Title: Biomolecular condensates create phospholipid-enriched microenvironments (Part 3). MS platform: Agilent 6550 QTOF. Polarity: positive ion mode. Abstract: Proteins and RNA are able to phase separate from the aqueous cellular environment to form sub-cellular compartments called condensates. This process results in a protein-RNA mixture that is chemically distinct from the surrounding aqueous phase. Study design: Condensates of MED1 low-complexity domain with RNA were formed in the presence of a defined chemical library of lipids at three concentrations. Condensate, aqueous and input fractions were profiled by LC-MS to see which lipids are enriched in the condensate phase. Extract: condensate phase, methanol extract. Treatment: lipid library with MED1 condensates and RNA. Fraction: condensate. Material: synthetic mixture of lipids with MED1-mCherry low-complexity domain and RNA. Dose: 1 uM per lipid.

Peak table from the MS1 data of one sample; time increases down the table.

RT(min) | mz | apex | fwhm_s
9.07 | 317.284 | 6.3e3 | 21
9.07 | 119.053 | 6.3e3 | 7
9.07 | 281.209 | 6.1e3 | 21
9.07 | 770.474 | 6.0e3 | 8
9.07 | 215.168 | 6.0e3 | 10
9.07 | 244.192 | 5.6e3 | 20
9.07 | 214.185 | 5.4e3 | 14
9.07 | 301.141 | 5.2e3 | 7
9.07 | 256.233 | 4.6e3 | 9
9.07 | 489.132 | 4.3e3 | 5
9.08 | 263.235 | 2.6e4 | 31
9.08 | 255.123 | 2.6e4 | 27
9.08 | 402.234 | 2.6e4 | 11
9.08 | 177.087 | 2.5e4 | 26
9.08 | 224.128 | 2.2e4 | 29
9.08 | 121.051 | 2.0e4 | 28
9.08 | 283.224 | 1.7e4 | 24
9.08 | 792.628 | 1.6e4 | 24
9.08 | 309.171 | 1.5e4 | 24
9.08 | 224.208 | 1.4e4 | 24
9.08 | 341.198 | 1.3e4 | 23
9.08 | 313.273 | 1.3e4 | 24
9.08 | 276.194 | 1.2e4 | 19
9.08 | 297.278 | 1.2e4 | 24
9.08 | 289.115 | 1.1e4 | 11
9.08 | 299.226 | 1.1e4 | 23
9.08 | 274.104 | 1.0e4 | 22
9.08 | 238.224 | 1.0e4 | 23
9.08 | 407.190 | 9.9e3 | 6
9.08 | 256.263 | 9.0e3 | 21
9.08 | 228.232 | 9.0e3 | 22
9.08 | 346.010 | 8.9e3 | 23
9.08 | 253.178 | 8.9e3 | 22
9.08 | 336.235 | 8.8e3 | 23
9.08 | 275.237 | 7.7e3 | 23
9.08 | 279.194 | 7.6e3 | 18
9.08 | 303.199 | 7.5e3 | 22
9.08 | 208.133 | 7.1e3 | 22
9.08 | 357.303 | 6.7e3 | 19
9.08 | 239.199 | 6.7e3 | 22
9.08 | 300.256 | 6.5e3 | 17
9.08 | 299.162 | 6.4e3 | 22
9.08 | 167.080 | 6.3e3 | 11
9.08 | 211.169 | 5.9e3 | 21
9.08 | 342.302 | 5.8e3 | 19
9.08 | 73.075 | 5.6e3 | 15
9.08 | 363.247 | 5.3e3 | 6
9.08 | 274.198 | 5.2e3 | 17
9.08 | 171.106 | 5.1e3 | 12
9.08 | 272.187 | 4.9e3 | 8
9.10 | 219.100 | 2.5e4 | 27
9.10 | 209.189 | 1.9e4 | 31
9.10 | 208.170 | 1.8e4 | 29
9.10 | 313.195 | 1.8e4 | 25
9.10 | 335.330 | 1.7e4 | 25
9.10 | 370.250 | 1.7e4 | 26
9.10 | 415.212 | 1.6e4 | 25
9.10 | 149.060 | 1.6e4 | 25
9.10 | 276.191 | 1.3e4 | 14
9.10 | 213.149 | 1.3e4 | 24
9.10 | 253.143 | 1.3e4 | 23
9.10 | 235.059 | 1.2e4 | 12
9.10 | 195.137 | 1.1e4 | 14
9.10 | 247.093 | 1.1e4 | 22
9.10 | 922.010 | 1.1e4 | 23
9.10 | 188.091 | 9.8e3 | 23
9.10 | 306.079 | 8.6e3 | 6
9.10 | 284.295 | 8.6e3 | 22
9.10 | 236.130 | 8.6e3 | 22
9.10 | 707.018 | 8.0e3 | 7
9.10 | 170.118 | 7.6e3 | 21
9.10 | 799.559 | 7.3e3 | 10
9.10 | 97.074 | 7.3e3 | 22
9.10 | 292.225 | 6.1e3 | 17
9.10 | 395.259 | 6.1e3 | 21
9.10 | 278.208 | 6.0e3 | 20
9.10 | 344.284 | 5.3e3 | 18
9.10 | 242.217 | 5.1e3 | 19
9.10 | 413.337 | 4.9e3 | 11
9.10 | 319.291 | 4.7e3 | 9
9.12 | 371.075 | 3.3e4 | 21
9.12 | 266.211 | 2.1e4 | 26
9.12 | 213.185 | 2.0e4 | 111
9.12 | 269.210 | 1.6e4 | 25
9.12 | 703.022 | 1.4e4 | 14
9.12 | 257.174 | 1.3e4 | 15
9.12 | 346.332 | 1.2e4 | 14
9.12 | 183.102 | 9.3e3 | 22
9.12 | 123.082 | 9.1e3 | 22
9.12 | 343.227 | 9.1e3 | 22
9.12 | 343.257 | 8.6e3 | 21
9.12 | 259.160 | 8.1e3 | 18
9.12 | 234.185 | 7.3e3 | 22
9.12 | 227.127 | 6.7e3 | 15
9.12 | 330.258 | 6.5e3 | 21
9.12 | 210.153 | 6.5e3 | 11
9.12 | 280.161 | 6.5e3 | 21
9.12 | 261.167 | 6.4e3 | 16
9.12 | 218.137 | 6.3e3 | 20
9.12 | 172.097 | 5.9e3 | 19
